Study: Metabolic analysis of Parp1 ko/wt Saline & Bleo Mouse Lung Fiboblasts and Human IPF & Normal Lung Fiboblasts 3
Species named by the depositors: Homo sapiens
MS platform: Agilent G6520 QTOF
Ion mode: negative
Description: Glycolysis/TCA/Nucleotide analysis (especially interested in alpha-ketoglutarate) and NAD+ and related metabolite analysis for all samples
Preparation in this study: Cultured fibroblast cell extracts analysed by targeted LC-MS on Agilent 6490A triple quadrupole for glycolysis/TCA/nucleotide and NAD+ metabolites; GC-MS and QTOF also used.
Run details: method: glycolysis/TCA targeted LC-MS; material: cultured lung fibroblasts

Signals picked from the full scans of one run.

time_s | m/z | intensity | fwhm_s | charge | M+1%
19 | 176.988 | 1.4e3 | 16 | - | -
20 | 284.268 | 1.4e3 | 12 | - | -
23 | 152.935 | 8.2e2 | 25 | - | -
23 | 724.487 | 7.2e2 | 32 | - | -
26 | 128.034 | 1.2e3 | 98 | - | -
26 | 210.929 | 7.6e2 | 36 | - | -
27 | 330.917 | 7.3e2 | 5 | - | -
32 | 171.137 | 2.5e3 | 88 | - | -
32 | 151.053 | 2.4e3 | 8 | - | -
32 | 1176.236 | 2.0e3 | 5 | - | -
32 | 1046.008 | 2.0e3 | 7 | - | -
32 | 840.009 | 1.8e3 | 5 | - | -
32 | 305.248 | 1.7e3 | 8 | - | -
32 | 357.928 | 1.7e3 | 9 | - | -
32 | 253.217 | 1.6e3 | 41 | - | -
32 | 828.987 | 1.5e3 | 6 | - | -
32 | 469.944 | 1.5e3 | 5 | - | -
32 | 481.965 | 1.3e3 | 7 | - | -
32 | 303.230 | 1.1e3 | 22 | - | -
32 | 262.063 | 1.1e3 | 15 | - | -
32 | 242.177 | 1.1e3 | 21 | - | -
32 | 1062.014 | 1.1e3 | 6 | - | -
32 | 692.976 | 8.3e2 | 6 | - | -
32 | 142.019 | 7.5e2 | 26 | - | -
32 | 707.993 | 7.1e2 | 13 | - | -
33 | 858.976 | 7.7e2 | 18 | - | -
33 | 177.036 | 7.4e2 | 16 | - | -
34 | 984.996 | 8.3e2 | 11 | - | -
34 | 262.059 | 8.0e2 | 14 | - | -
34 | 223.022 | 7.3e2 | 9 | - | -
35 | 978.983 | 7.8e2 | 11 | - | -
36 | 209.070 | 7.4e2 | 15 | - | -
38 | 176.989 | 1.3e3 | 36 | - | -
39 | 227.203 | 1.2e3 | 9 | - | -
39 | 279.230 | 9.4e2 | 15 | - | -
39 | 299.001 | 7.9e2 | 27 | - | -
40 | 208.072 | 1.3e3 | 28 | - | -
40 | 177.040 | 8.4e2 | 29 | - | -
49 | 151.052 | 1.3e3 | 22 | - | -
49 | 960.989 | 7.3e2 | 22 | - | -
50 | 174.989 | 9.0e2 | 37 | - | -
50 | 250.039 | 7.6e2 | 64 | - | -
52 | 725.517 | 7.2e2 | 13 | - | -
53 | 194.905 | 1.5e3 | 72 | - | -
54 | 976.004 | 1.1e3 | 7 | - | -
54 | 183.004 | 1.1e3 | 41 | - | -
54 | 305.247 | 9.9e2 | 5 | - | -
54 | 969.001 | 9.2e2 | 18 | - | -
54 | 242.176 | 9.0e2 | 13 | - | -
54 | 181.007 | 8.6e2 | 7 | - | -
54 | 481.964 | 7.9e2 | 14 | - | -
54 | 345.010 | 7.6e2 | 20 | - | -
54 | 223.022 | 7.6e2 | 21 | - | -
55 | 171.139 | 1.5e3 | 10 | - | -
56 | 152.935 | 8.2e2 | 17 | - | -
61 | 311.165 | 9.0e2 | 6 | - | -
61 | 345.086 | 7.8e2 | 34 | - | -
62 | 305.019 | 1.2e3 | 21 | - | -
64 | 116.929 | 7.9e2 | 15 | - | -
65 | 174.993 | 9.6e2 | 15 | - | -
65 | 156.988 | 7.9e2 | 13 | - | -
66 | 208.934 | 1.3e3 | 52 | - | -
66 | 269.247 | 9.5e2 | 51 | - | -
66 | 177.045 | 7.6e2 | 11 | - | -
67 | 176.987 | 1.4e3 | 19 | - | -
68 | 298.999 | 8.1e2 | 9 | - | -
68 | 92.928 | 8.0e2 | 66 | - | -
70 | 235.179 | 9.1e2 | 13 | - | -
71 | 208.932 | 1.2e3 | 12 | - | -
74 | 121.032 | 1.1e3 | 30 | - | -
75 | 293.181 | 7.1e2 | 15 | - | -
79 | 316.062 | 8.0e2 | 27 | - | -
80 | 258.919 | 7.6e2 | 37 | - | -
81 | 248.043 | 1.6e3 | 50 | - | -
84 | 151.047 | 7.6e2 | 11 | - | -
85 | 693.972 | 2.0e3 | 8 | - | -
85 | 897.017 | 1.9e3 | 4 | - | -
85 | 357.929 | 1.4e3 | 25 | - | -
85 | 347.008 | 1.3e3 | 11 | - | -
85 | 828.989 | 1.1e3 | 15 | - | -
85 | 481.962 | 1.0e3 | 24 | - | -
85 | 840.008 | 1.0e3 | 5 | - | -
85 | 262.062 | 1.0e3 | 11 | - | -
85 | 151.053 | 8.9e2 | 7 | - | -
85 | 345.006 | 8.5e2 | 7 | - | -
85 | 963.001 | 7.9e2 | 20 | - | -
85 | 269.242 | 7.3e2 | 12 | - | -
85 | 435.078 | 7.3e2 | 10 | - | -
85 | 709.940 | 7.2e2 | 32 | - | -
86 | 150.932 | 1.0e3 | 11 | - | -
87 | 274.054 | 1.4e3 | 7 | - | -
87 | 194.908 | 8.9e2 | 18 | - | -
88 | 121.035 | 1.3e3 | 12 | - | -
89 | 116.927 | 8.0e2 | 37 | - | -
90 | 780.030 | 1.1e3 | 16 | - | -
90 | 978.977 | 9.9e2 | 19 | - | -
90 | 174.991 | 9.7e2 | 14 | - | -
91 | 311.169 | 1.1e3 | 39 | - | -
91 | 135.894 | 9.5e2 | 72 | - | -
91 | 152.934 | 7.3e2 | 18 | - | -
94 | 208.071 | 1.5e3 | 45 | - | -
94 | 793.165 | 1.3e3 | 5 | 1 | 66
94 | 867.187 | 1.0e3 | 7 | - | -
94 | 869.181 | 8.7e2 | 11 | 1 | 70
95 | 629.489 | 2.1e3 | 9 | 1 | 41
95 | 235.179 | 1.9e3 | 11 | - | -
95 | 719.144 | 9.9e2 | 4 | 1 | 63
95 | 868.186 | 9.0e2 | 6 | - | -
95 | 293.175 | 8.9e2 | 8 | - | -
95 | 271.084 | 7.6e2 | 12 | - | -
96 | 654.543 | 2.8e3 | 8 | - | -
96 | 625.503 | 2.7e3 | 8 | - | -
96 | 627.507 | 2.6e3 | 5 | - | -
96 | 626.509 | 2.2e3 | 7 | - | -
96 | 727.549 | 1.9e3 | 11 | 1 | 61
96 | 729.561 | 1.3e3 | 9 | 1 | 57
96 | 725.530 | 1.2e3 | 12 | 1 | 58
96 | 536.502 | 9.8e2 | 14 | - | -
96 | 673.497 | 9.5e2 | 9 | - | -
96 | 594.506 | 9.3e2 | 11 | - | -
96 | 209.067 | 8.8e2 | 16 | - | -
96 | 858.975 | 7.4e2 | 9 | - | -
97 | 149.009 | 2.6e3 | 7 | - | -
97 | 91.021 | 2.1e3 | 7 | - | -
97 | 683.575 | 1.9e3 | 10 | - | -
97 | 600.505 | 1.9e3 | 8 | - | -
97 | 628.523 | 1.8e3 | 8 | - | -
97 | 725.537 | 1.3e3 | 12 | 1 | 54
97 | 597.524 | 1.3e3 | 10 | - | -
97 | 167.039 | 1.2e3 | 8 | - | -
97 | 116.969 | 1.0e3 | 13 | - | -
97 | 303.235 | 9.5e2 | 10 | - | -
97 | 602.500 | 9.1e2 | 9 | - | -
97 | 150.936 | 7.2e2 | 15 | - | -
98 | 570.464 | 2.4e3 | 9 | 1 | 41
98 | 297.046 | 2.3e3 | 8 | 1 | 31
98 | 684.587 | 1.8e3 | 9 | - | -
98 | 459.324 | 1.0e3 | 8 | - | -
98 | 599.498 | 9.3e2 | 12 | - | -
98 | 649.491 | 8.2e2 | 7 | - | -
98 | 671.268 | 7.7e2 | 9 | - | -
99 | 695.310 | 3.1e3 | 8 | 1 | 42
99 | 166.040 | 1.5e3 | 9 | - | -
99 | 465.320 | 1.5e3 | 7 | - | -
99 | 685.572 | 8.5e2 | 8 | - | -
99 | 656.557 | 8.1e2 | 5 | - | -
100 | 463.302 | 1.9e3 | 7 | - | -
100 | 417.317 | 1.7e3 | 9 | - | -
100 | 391.263 | 1.3e3 | 8 | - | -
100 | 279.233 | 8.4e2 | 15 | - | -
100 | 393.266 | 8.1e2 | 5 | - | -
100 | 371.063 | 7.3e2 | 5 | - | -
101 | 365.245 | 7.9e2 | 7 | - | -
102 | 842.561 | 2.6e3 | 5 | 1 | 42
102 | 176.989 | 1.1e3 | 27 | - | -
102 | 199.169 | 7.7e2 | 18 | - | -
103 | 193.055 | 1.7e3 | 7 | - | -
103 | 303.234 | 1.3e3 | 5 | - | -
106 | 176.985 | 9.6e2 | 13 | - | -
107 | 627.499 | 1.3e3 | 6 | - | -
107 | 581.351 | 9.2e2 | 7 | - | -
107 | 610.535 | 7.5e2 | 8 | 1 | 55
108 | 176.044 | 1.9e3 | 68 | - | -
108 | 683.574 | 1.2e3 | 5 | - | -
108 | 684.595 | 9.6e2 | 11 | - | -
108 | 601.464 | 8.3e2 | 7 | - | -
108 | 708.645 | 8.1e2 | 7 | - | -
109 | 249.035 | 1.6e3 | 15 | - | -
109 | 156.990 | 7.9e2 | 16 | - | -
110 | 982.308 | 9.7e2 | 9 | - | -
111 | 584.362 | 2.8e3 | 9 | - | -
112 | 560.329 | 2.5e3 | 15 | 1 | 37
113 | 552.327 | 2.7e3 | 34 | 1 | 32
113 | 540.343 | 1.1e3 | 11 | - | -
113 | 603.341 | 1.0e3 | 8 | - | -
113 | 409.233 | 1.0e3 | 16 | - | -
113 | 606.225 | 8.1e2 | 9 | - | -
114 | 528.288 | 1.7e3 | 12 | - | -
114 | 481.303 | 1.4e3 | 7 | - | -
114 | 156.987 | 7.2e2 | 7 | - | -
116 | 508.337 | 1.3e3 | 14 | - | -
116 | 1031.013 | 1.3e3 | 41 | - | -
116 | 261.057 | 9.2e2 | 7 | - | -
116 | 568.365 | 9.0e2 | 6 | - | -
116 | 863.559 | 8.1e2 | 6 | - | -
116 | 449.171 | 8.0e2 | 7 | - | -
117 | 239.158 | 1.8e3 | 10 | - | -
117 | 414.271 | 1.7e3 | 5 | - | -
117 | 867.184 | 1.1e3 | 9 | - | -
117 | 869.178 | 1.0e3 | 13 | 1 | 74
118 | 1062.017 | 2.2e3 | 25 | 1 | 31
118 | 881.023 | 2.1e3 | 48 | - | -
118 | 807.592 | 1.6e3 | 4 | - | -
118 | 780.025 | 1.4e3 | 49 | - | -
118 | 671.268 | 1.1e3 | 8 | - | -
118 | 869.188 | 9.1e2 | 12 | - | -
118 | 943.200 | 8.9e2 | 7 | - | -
119 | 365.244 | 2.6e3 | 7 | - | -
119 | 890.591 | 2.1e3 | 19 | 1 | 56
119 | 800.565 | 1.5e3 | 9 | - | -
